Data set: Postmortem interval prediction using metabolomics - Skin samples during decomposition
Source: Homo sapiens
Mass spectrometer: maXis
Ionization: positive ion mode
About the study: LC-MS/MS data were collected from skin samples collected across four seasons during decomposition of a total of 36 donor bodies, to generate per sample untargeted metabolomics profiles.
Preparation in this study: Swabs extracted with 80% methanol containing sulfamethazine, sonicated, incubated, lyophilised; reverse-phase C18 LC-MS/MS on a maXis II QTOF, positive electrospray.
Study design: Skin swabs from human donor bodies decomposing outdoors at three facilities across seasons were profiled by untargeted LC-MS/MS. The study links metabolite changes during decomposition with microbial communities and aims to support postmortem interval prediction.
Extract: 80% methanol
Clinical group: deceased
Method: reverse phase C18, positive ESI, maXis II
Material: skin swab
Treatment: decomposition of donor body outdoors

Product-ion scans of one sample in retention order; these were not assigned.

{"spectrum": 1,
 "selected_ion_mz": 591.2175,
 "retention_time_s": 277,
 "ms2": [[227.1165, 11], [261.1088, 59], [291.1224, 9], [337.1077, 29], [349.1511, 8], [352.9956, 8], [353.0353, 12], [353.0996, 100], [354.1020, 19], [354.2022, 8], [380.2523, 8], [383.1748, 8], [419.2267, 7], [589.2791, 8]]}

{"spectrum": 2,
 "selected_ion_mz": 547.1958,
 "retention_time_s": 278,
 "ms2": [[115.9581, 6], [155.0783, 4], [233.0712, 15], [261.1014, 4], [307.1839, 4], [335.1720, 7], [337.0431, 12], [337.1045, 100], [338.1115, 16], [338.1538, 4], [339.1215, 6], [359.1048, 4], [381.1575, 5], [431.1966, 3]]}

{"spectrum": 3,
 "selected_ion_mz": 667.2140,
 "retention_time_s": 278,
 "ms2": [[95.0866, 7], [131.0776, 8], [269.1194, 7], [271.1584, 7], [337.0999, 39], [338.0898, 12], [353.0973, 100], [353.2202, 7], [354.1080, 22], [365.1367, 11], [369.1594, 7], [447.2574, 7], [609.2578, 8], [664.4035, 8]]}

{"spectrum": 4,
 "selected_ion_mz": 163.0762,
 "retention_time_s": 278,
 "ms2": [[91.0488, 30], [105.0363, 36], [106.0381, 18], [163.0778, 100]]}

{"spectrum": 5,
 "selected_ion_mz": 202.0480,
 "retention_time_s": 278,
 "ms2": [[106.0510, 6], [109.0977, 6], [121.0980, 7], [155.1383, 8], [160.9949, 8], [177.0460, 6], [179.0043, 14], [183.1244, 8], [185.0199, 9], [202.0506, 100]]}

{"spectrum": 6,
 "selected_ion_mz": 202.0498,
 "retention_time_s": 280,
 "ms2": [[178.9669, 100], [183.1007, 85]]}

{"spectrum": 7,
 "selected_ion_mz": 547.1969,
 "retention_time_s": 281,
 "ms2": [[123.0634, 5], [181.0445, 5], [193.1181, 5], [198.0937, 5], [233.0842, 32], [234.0916, 5], [261.1071, 6], [326.0940, 5], [335.1933, 12], [337.1035, 100], [338.0633, 11], [338.1058, 20], [351.1027, 7], [503.0242, 6]]}

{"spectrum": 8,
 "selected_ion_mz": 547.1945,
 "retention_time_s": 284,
 "ms2": [[113.0922, 4], [135.1195, 5], [233.0739, 11], [262.1406, 4], [269.1378, 4], [283.0766, 4], [307.1567, 6], [335.2081, 7], [336.9924, 5], [337.1010, 100], [338.0948, 18], [339.1114, 8], [545.2670, 4], [545.3658, 5]]}

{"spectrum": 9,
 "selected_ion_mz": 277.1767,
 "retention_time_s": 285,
 "ms2": [[109.0982, 100], [111.0815, 53], [123.1079, 63], [153.1031, 33], [163.1068, 34], [163.1482, 67], [167.1026, 55], [215.0270, 90], [223.2051, 70], [233.1235, 48], [235.0903, 82], [259.0811, 42], [259.1960, 27], [275.2456, 90]]}

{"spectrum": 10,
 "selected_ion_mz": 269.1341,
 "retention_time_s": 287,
 "ms2": [[85.1033, 7], [91.0562, 8], [93.0703, 10], [119.0507, 9], [136.0628, 7], [151.1122, 11], [181.1178, 6], [189.1580, 8], [212.2086, 7], [232.1782, 11], [245.0766, 11], [246.0363, 8], [267.1496, 13], [269.1328, 100]]}

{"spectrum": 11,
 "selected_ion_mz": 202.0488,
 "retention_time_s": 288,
 "ms2": [[116.0334, 17], [174.0368, 14], [179.0020, 15], [197.0233, 15], [202.0523, 100]]}

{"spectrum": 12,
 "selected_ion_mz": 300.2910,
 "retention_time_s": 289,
 "ms2": [[149.0704, 21], [166.0908, 17], [173.1065, 20], [178.9837, 16], [180.0050, 20], [183.1073, 21], [192.1858, 18], [215.0242, 20], [218.1987, 23], [220.0627, 19], [249.1903, 16], [275.2485, 20], [287.1279, 31], [300.2951, 100]]}

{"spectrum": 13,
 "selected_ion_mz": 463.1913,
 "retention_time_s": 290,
 "ms2": [[151.0768, 4], [197.1034, 4], [217.0857, 5], [243.0831, 8], [256.1576, 4], [261.1201, 5], [333.2112, 4], [341.1372, 7], [341.1583, 7], [351.2039, 5], [377.2449, 4], [427.3005, 6], [461.2686, 11], [463.1932, 100]]}

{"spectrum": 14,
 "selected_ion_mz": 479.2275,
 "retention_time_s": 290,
 "ms2": [[223.1016, 2], [225.0936, 2], [231.1438, 2], [232.0397, 2], [233.0167, 3], [233.0809, 100], [234.0682, 11], [251.1075, 2], [267.1555, 3], [269.0916, 4], [269.1373, 21], [270.0618, 3], [270.0909, 3], [477.2997, 3]]}

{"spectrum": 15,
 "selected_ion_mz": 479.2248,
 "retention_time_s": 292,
 "ms2": [[116.1058, 7], [134.0247, 9], [171.1189, 8], [183.0999, 8], [233.0780, 100], [235.1466, 9], [267.1502, 8], [269.1331, 52], [383.1886, 8], [395.1578, 7], [419.2302, 9], [476.2469, 9], [477.2242, 15], [477.3188, 15]]}

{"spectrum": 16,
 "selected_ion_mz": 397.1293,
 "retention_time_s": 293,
 "ms2": [[209.1288, 7], [243.1166, 8], [255.1355, 7], [261.1184, 7], [273.1829, 7], [295.2390, 8], [337.1100, 12], [345.1664, 7], [357.1474, 7], [359.2096, 7], [395.1478, 9], [395.2197, 11], [395.2430, 14], [397.1285, 100]]}

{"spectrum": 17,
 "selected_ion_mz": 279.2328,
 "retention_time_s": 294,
 "ms2": [[97.0654, 24], [105.0782, 16], [109.1046, 23], [127.1086, 21], [163.1434, 18], [169.0914, 18], [184.9570, 15], [197.1528, 17], [233.1400, 17], [261.2310, 20], [277.1418, 16], [277.1756, 15], [277.2117, 18], [279.2366, 100]]}

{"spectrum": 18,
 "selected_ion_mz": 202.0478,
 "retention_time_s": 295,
 "ms2": [[132.9592, 11], [202.0505, 100]]}

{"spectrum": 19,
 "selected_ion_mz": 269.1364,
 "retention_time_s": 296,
 "ms2": [[99.0762, 10], [109.0798, 7], [109.1051, 10], [117.0481, 7], [125.1024, 8], [127.1101, 8], [142.0817, 7], [167.1014, 8], [205.1219, 7], [223.2078, 5], [253.1651, 7], [263.0646, 6], [267.1483, 11], [269.1350, 100]]}

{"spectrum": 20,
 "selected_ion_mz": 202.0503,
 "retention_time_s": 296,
 "ms2": [[99.1186, 8], [138.9460, 4], [151.1151, 4], [177.9759, 11], [202.0491, 100]]}

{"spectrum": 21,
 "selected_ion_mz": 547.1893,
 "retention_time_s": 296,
 "ms2": [[227.1122, 5], [233.0757, 18], [261.1027, 11], [309.2005, 5], [335.0979, 11], [335.2195, 5], [337.1050, 100], [338.1071, 12], [339.1078, 9], [365.1450, 4], [411.9541, 4], [511.3041, 4], [545.2727, 6], [545.3444, 10]]}

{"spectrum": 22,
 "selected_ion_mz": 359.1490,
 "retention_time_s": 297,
 "ms2": [[102.0550, 8], [126.0984, 10], [135.1240, 8], [138.0580, 10], [144.0661, 9], [163.0777, 100], [173.1284, 13], [185.1461, 9], [211.0988, 10], [318.1928, 8], [321.2392, 10], [341.1902, 11], [345.1172, 8], [357.2112, 8]]}

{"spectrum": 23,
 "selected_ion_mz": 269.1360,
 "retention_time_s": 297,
 "ms2": [[99.0807, 9], [139.0709, 11], [142.0994, 13], [171.0887, 9], [172.0627, 6], [208.1355, 6], [229.1277, 9], [233.1795, 9], [247.0743, 6], [251.1769, 5], [252.1945, 10], [267.1002, 10], [267.1682, 7], [269.1364, 100]]}

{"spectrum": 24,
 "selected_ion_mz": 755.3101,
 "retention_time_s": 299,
 "ms2": [[209.1289, 5], [253.1575, 6], [373.1965, 5], [395.1345, 5], [455.2045, 7], [515.2252, 8], [516.2148, 7], [575.2384, 7], [576.2562, 5], [635.2758, 17], [636.2723, 5], [695.2849, 19], [696.2970, 9], [755.3105, 100]]}

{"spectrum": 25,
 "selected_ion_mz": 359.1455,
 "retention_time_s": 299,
 "ms2": [[122.0935, 11], [125.0941, 10], [133.1046, 11], [143.0591, 12], [163.0350, 14], [163.0752, 100], [164.0757, 14], [173.1294, 12], [189.1039, 17], [211.1214, 11], [243.1827, 12], [343.1421, 13], [357.1915, 11], [357.2163, 14]]}

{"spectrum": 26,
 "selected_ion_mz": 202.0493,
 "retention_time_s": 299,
 "ms2": [[95.0802, 12], [105.0351, 10], [106.0509, 15], [122.0886, 8], [139.1133, 9], [142.0904, 14], [185.0947, 9], [202.0517, 100]]}

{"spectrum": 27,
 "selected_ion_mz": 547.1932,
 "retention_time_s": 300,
 "ms2": [[193.1200, 3], [227.1293, 5], [233.0754, 13], [261.0482, 4], [261.1051, 16], [265.1173, 3], [307.0950, 31], [309.0872, 3], [337.0612, 10], [337.1054, 100], [338.1064, 15], [427.2471, 3], [545.2913, 6], [545.3422, 4]]}

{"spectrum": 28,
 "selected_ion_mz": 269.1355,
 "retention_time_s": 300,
 "ms2": [[124.0520, 16], [141.1310, 8], [161.9370, 8], [162.0992, 9], [178.1026, 13], [209.0060, 11], [214.1423, 9], [222.1052, 7], [233.1853, 8], [251.1381, 13], [253.1466, 7], [267.1304, 14], [267.1713, 9], [269.1385, 100]]}

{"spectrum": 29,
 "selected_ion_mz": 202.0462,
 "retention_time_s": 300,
 "ms2": [[186.8651, 3], [202.0486, 100]]}

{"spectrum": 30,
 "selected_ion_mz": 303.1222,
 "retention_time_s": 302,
 "ms2": [[95.0474, 14], [119.0826, 11], [149.0412, 15], [163.0395, 13], [179.1009, 12], [194.9761, 14], [197.1554, 16], [245.0250, 14], [249.1829, 9], [255.0533, 8], [269.1281, 11], [283.2283, 11], [287.1322, 9], [303.1206, 100]]}
